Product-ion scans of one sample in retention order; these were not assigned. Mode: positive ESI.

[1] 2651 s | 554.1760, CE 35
dominant: [370.968]
major: [536.118]
minor: [518.941]
trace: [223.118,355.280,518.308,534.384,535.129]

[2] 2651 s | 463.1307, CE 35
dominant: [445.133]
major: [193.145,371.184,444.476]
minor: [149.073,167.050,194.048,195.059,207.177,208.184,209.152,223.222,224.937,281.271,296.843,399.230,422.170,423.023,427.324,453.400,454.213]
trace: [191.004,192.162,243.187,264.788,299.351,313.344,343.151,382.086,403.265,418.008,421.326,428.312,429.248,442.421,448.029]

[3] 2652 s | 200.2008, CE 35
dominant: [88.074,102.053]
major: [116.075,159.113]
minor: [71.042,74.081,82.917,97.132]
trace: [69.096,72.079,81.053,86.103,95.059,109.121,111.079,114.145,121.050,128.082]

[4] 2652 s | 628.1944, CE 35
dominant: [371.094]
major: [207.061,223.138,355.132,444.892,592.568,609.451,610.360]
minor: [191.047,267.070,370.458,429.048,535.912,576.760,611.228]
trace: [208.877,224.746,240.888,269.731,281.149,285.004,297.181,341.184,365.330,375.240,381.450,388.793,397.677,527.555,549.835,551.445,553.635,554.527,570.662,585.613,595.460]

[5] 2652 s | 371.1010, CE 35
dominant: [355.096]

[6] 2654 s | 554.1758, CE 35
dominant: [371.010]
major: [518.884,535.640,536.424]
minor: [355.141,490.997,534.419]
trace: [223.134,257.041,294.155,304.186,327.140,334.275,335.240,344.264,357.141,359.439,365.712,445.074,454.198,464.903,471.255,473.115,479.725,484.995,507.992,513.129,516.292,518.276,522.756,530.520,537.304]

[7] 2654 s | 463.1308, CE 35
dominant: [444.907]
major: [193.112,194.076,207.114,371.032]
minor: [149.111,179.179,195.017,208.070,211.039,296.918,335.167,357.205,399.098,417.162,427.233,428.701,445.747,447.708,454.111]
trace: [191.123,209.950,223.270,231.153,239.814,257.231,281.062,337.180,346.159,353.193,384.322,397.838,413.171,418.200,426.352,432.329]

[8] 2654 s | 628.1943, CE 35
dominant: [371.022,592.518]
major: [207.017,223.083,355.106,444.890,609.544,610.502]
minor: [191.050,215.193,267.218,281.170,428.997,535.275]
trace: [209.123,225.194,251.077,292.358,341.141,349.378,375.214,397.400,403.275,453.453,455.078,464.992,527.515,528.491,536.778,553.491,557.750,564.007,565.194,581.792,590.291,595.044]

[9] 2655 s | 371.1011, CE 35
dominant: [355.066]

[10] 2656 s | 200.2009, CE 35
dominant: [88.086,102.058]
major: [74.073,130.140,158.990]
minor: [71.061,83.050,144.135,158.066,183.161]
trace: [69.065,72.050,81.092,107.038,111.048,114.125,117.147,127.036,155.107,160.064,163.200,181.215]

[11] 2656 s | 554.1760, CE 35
dominant: [370.982]
major: [518.947,535.526,536.455]
minor: [354.996,473.230,491.236,497.374,518.124,534.618,537.549]
trace: [224.906,259.278,273.089,281.239,292.285,297.054,321.022,337.410,352.436,387.401,392.443,393.264,412.452,427.419,439.496,440.130,449.292,452.067,461.204,466.690,504.933,508.535,509.301,517.268,523.658]

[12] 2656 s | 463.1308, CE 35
dominant: [445.050]
major: [192.843,194.192]
minor: [149.142,195.067,207.917,223.172,297.053,371.006,381.408,389.347,399.284,400.315,427.257,444.417,446.098]
trace: [207.120,209.265,210.173,224.926,226.264,255.196,261.905,278.187,281.123,309.150,323.809,343.257,365.187,370.095,382.929,416.696,417.935,422.349,429.007,454.285]

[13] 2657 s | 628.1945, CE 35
dominant: [355.045,371.078,609.578]
major: [207.109,223.085,444.840,592.725]
minor: [190.968,267.092,281.133,370.409,428.972,498.552,535.496,569.553,591.878,610.741]
trace: [209.094,225.000,297.043,317.187,340.694,343.391,374.140,375.259,392.022,393.012,401.411,441.265,517.739,534.402,546.617,554.465,567.229,584.300,585.234]

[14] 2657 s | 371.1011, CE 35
dominant: [355.096]

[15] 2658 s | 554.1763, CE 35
dominant: [370.945]
major: [518.281,535.438,536.322]
minor: [281.028,355.208,490.735,491.439,492.342,494.973,534.519,537.372]
trace: [193.170,203.160,205.121,207.239,297.845,344.910,357.129,363.307,382.410,399.203,405.159,412.391,441.503,471.238,473.106,475.228,481.264,484.100,497.694,508.325,516.433,519.121,527.747,539.912]

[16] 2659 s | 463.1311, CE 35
dominant: [445.109]
major: [371.059,444.253]
minor: [149.135,193.032,194.032,195.122,207.059,208.152,209.200,223.121,296.935,358.232,399.261,416.691,427.142,429.045]
trace: [227.052,237.127,265.135,281.189,335.368,342.823,366.832,369.086,374.935,381.304,399.987,404.061,409.374,418.000,422.403,433.147,446.336,447.896,453.931]

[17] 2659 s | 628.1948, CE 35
dominant: [371.012,609.668]
major: [207.200,223.098,355.121,444.969,592.556,610.605]
minor: [267.140,281.241,429.134,608.767]
trace: [191.205,209.033,285.012,296.943,329.315,341.098,361.343,374.175,375.191,408.802,449.375,460.651,480.934,483.690,518.917,523.091,528.773,533.295,535.310,536.742,570.475,576.179,582.402,595.629]

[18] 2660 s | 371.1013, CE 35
dominant: [355.065]

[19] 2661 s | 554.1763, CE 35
dominant: [370.976]
major: [518.790,535.074,535.969,536.706]
minor: [313.322,355.042,491.215]
trace: [260.227,261.824,288.246,299.374,311.379,318.729,343.847,357.117,363.206,373.843,378.341,403.401,414.371,426.682,431.770,437.310,445.702,451.069,458.303,480.308,497.145,501.259,508.344,512.773,516.035,519.524,531.417,545.638]

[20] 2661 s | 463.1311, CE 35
dominant: [445.156]
major: [444.446]
minor: [193.187,194.067,195.116,207.062,209.142,223.098,296.776,371.001,399.220,422.359]
trace: [149.074,166.945,211.078,251.012,271.218,273.063,281.241,305.778,308.250,319.319,354.969,365.417,375.008,381.237,389.397,407.420,417.021,417.767,426.167,427.041,428.768,431.727,446.440,448.113]

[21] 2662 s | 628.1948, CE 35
dominant: [355.201,371.116]
major: [207.148,223.063,445.116,592.730,609.684,610.479]
minor: [191.128,267.003,375.461,428.999,444.509,567.414,591.921,608.849]
trace: [224.957,281.247,296.922,345.246,379.469,386.414,397.369,411.172,530.713,535.184,536.406,545.805,553.476,564.844,569.482,570.446,571.158,582.338,583.375,606.748]

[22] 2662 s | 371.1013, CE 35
dominant: [355.061]

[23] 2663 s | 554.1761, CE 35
dominant: [370.949]
minor: [518.991,535.637,536.367]
trace: [223.170,355.017,518.321,534.768]

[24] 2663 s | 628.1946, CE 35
dominant: [371.000]
major: [223.101,355.070,444.963,592.738,609.502,610.483]
minor: [191.134,207.150,267.140,428.936,592.051]
trace: [225.018,240.204,240.880,251.239,272.215,281.136,296.834,325.052,326.664,339.315,349.317,373.795,375.442,388.454,401.464,409.427,427.509,447.352,516.918,535.906,567.381,595.476,597.401,611.378]

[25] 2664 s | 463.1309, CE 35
dominant: [444.950]
minor: [191.022,193.137,194.049,195.228,207.162,208.058,223.189,262.926,281.103,296.863,370.994,399.193,406.429,417.810,426.961,428.919,445.753,447.828]
trace: [149.115,197.064,209.081,227.118,267.081,286.161,308.299,317.213,343.046,353.233,410.171,416.763,418.737,421.824,434.119,441.861,442.943]

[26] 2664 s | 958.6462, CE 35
dominant: [618.080,618.896,619.555,942.137]
major: [351.239,461.303,486.321,528.066,591.549,599.497,603.730,654.025,671.177,678.430,764.653,798.483,799.620,832.532,888.640,922.454,932.857]
minor: [310.098,505.223,533.280,564.215,636.512,666.300,687.374,692.041,728.163,761.309,762.477,763.648,808.147,870.589,896.036]

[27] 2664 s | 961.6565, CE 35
dominant: [574.664,620.561,764.471]
major: [388.962,482.352,493.934,555.142,562.632,566.336,591.307,602.443,618.554,619.374,630.555,636.444,650.283,654.267,660.613,683.652,791.396,799.519,800.478,839.696,841.106,866.831,879.393,889.517,942.842,943.511]
minor: [401.337,440.784,570.896,717.105,810.600,870.439,915.393]

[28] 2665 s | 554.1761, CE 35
dominant: [370.952]
major: [536.168]
minor: [518.774]
trace: [223.166,355.076,535.077]

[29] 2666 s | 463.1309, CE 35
dominant: [445.003]
major: [371.077]
minor: [149.182,193.205,194.144,195.053,207.120,208.170,223.102,389.392]
trace: [176.977,192.196,209.147,210.061,222.142,226.053,245.086,283.299,296.933,308.305,309.166,323.724,355.174,381.207,387.291,399.037,400.206,411.281,414.246,416.500,421.755,422.405,427.339,428.776,434.663,446.203]

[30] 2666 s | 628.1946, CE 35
dominant: [371.016]
major: [207.134,223.162,355.139,445.057,592.792,609.662]
minor: [267.090,428.850,535.511,553.578,592.083,609.048,610.428]
trace: [191.070,225.062,227.163,251.196,280.992,296.792,373.366,393.031,393.925,402.409,427.443,488.581,491.706,548.162,552.351,555.166,564.872,569.539,570.591,576.743,586.510,607.947]

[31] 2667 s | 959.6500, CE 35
dominant: [619.725,880.025]
major: [601.422,602.649,617.746,620.792,645.502,702.177,703.425,832.368]
minor: [287.248,333.869,337.322,361.234,369.058,458.092,507.065,543.223,571.558,592.085,594.395,618.609,652.961,654.486,657.438,663.321,690.954,776.809,798.567,800.898,836.262,907.295,917.334,925.161,942.471,944.618]

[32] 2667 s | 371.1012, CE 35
dominant: [355.100]

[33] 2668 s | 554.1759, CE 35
dominant: [370.945]
major: [536.305]
minor: [518.740,535.427]
trace: [223.049,355.007,517.751,534.442]

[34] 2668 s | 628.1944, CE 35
dominant: [370.953]
major: [207.115,223.112,355.126,444.879,592.697,609.698,610.513]
minor: [191.092,267.122,388.116,428.886,553.367,591.835,609.093]
trace: [240.954,297.065,341.045,348.190,369.311,375.221,376.326,451.380,453.304,458.380,469.476,526.475,528.059,529.480,530.553,535.777,536.496,564.042,565.107,608.225,619.842]

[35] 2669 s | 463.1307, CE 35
dominant: [445.121]
major: [193.029,371.149,444.429]
minor: [194.123,195.093,207.073,208.179,209.164,211.181,226.189,296.988,355.158,398.717,399.674,422.085,426.745,429.041,446.003]
trace: [136.996,149.118,165.208,173.151,187.202,212.043,223.174,225.038,237.120,242.937,271.240,281.089,382.318,405.938,417.410,448.097,449.203]

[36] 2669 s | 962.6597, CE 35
dominant: [683.387]
minor: [521.226,620.474,880.576]
trace: [347.377,348.953,377.227,405.321,477.160,481.251,543.312,574.584,577.898,618.338,619.581,621.426,666.033,729.337,779.395,801.457,814.615,815.523,899.850,916.394,944.037]

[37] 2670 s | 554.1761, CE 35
dominant: [370.997]
major: [536.081]
minor: [518.837]
trace: [223.207,354.989,534.455]

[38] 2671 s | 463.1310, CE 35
dominant: [445.076]
major: [193.135,194.137,297.034,370.966,444.462]
minor: [192.137,195.075,207.144,208.060,209.115,211.160,227.099,387.157,416.996,454.238]
trace: [133.152,151.086,163.138,177.151,179.167,212.144,281.047,308.106,353.428,373.659,380.864,382.167,384.177,417.771,418.826,422.065,427.126,435.504,443.143,447.871]

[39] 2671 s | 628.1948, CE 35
dominant: [371.021]
major: [223.051,355.162,444.924,592.726,609.590,610.627]
minor: [191.108,207.179,224.994,266.964,296.842,429.005,592.041,607.696]
trace: [285.024,345.246,351.273,374.408,386.736,388.917,414.463,421.419,455.326,458.208,490.797,491.561,512.590,535.669,538.821,553.577,554.615,556.785,576.341,596.657,608.755]

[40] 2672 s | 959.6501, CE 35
dominant: [619.281,662.314,798.891,799.745,841.460,891.072,919.812]
major: [338.164,378.172,385.197,478.257,480.695,547.398,581.675,600.604,601.496,602.310,615.377,617.709,620.401,635.266,657.373,694.419,719.170,727.288,780.096,833.245,839.409,869.136,880.501,916.314,934.408,941.566,943.367,945.783]
minor: [596.438]

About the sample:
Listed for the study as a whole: Physcomitrium patens, blank sample
Acquired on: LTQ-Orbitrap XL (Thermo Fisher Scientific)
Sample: tissue: gametophore; strain: Gransden; organism: Physcomitrium patens
Project: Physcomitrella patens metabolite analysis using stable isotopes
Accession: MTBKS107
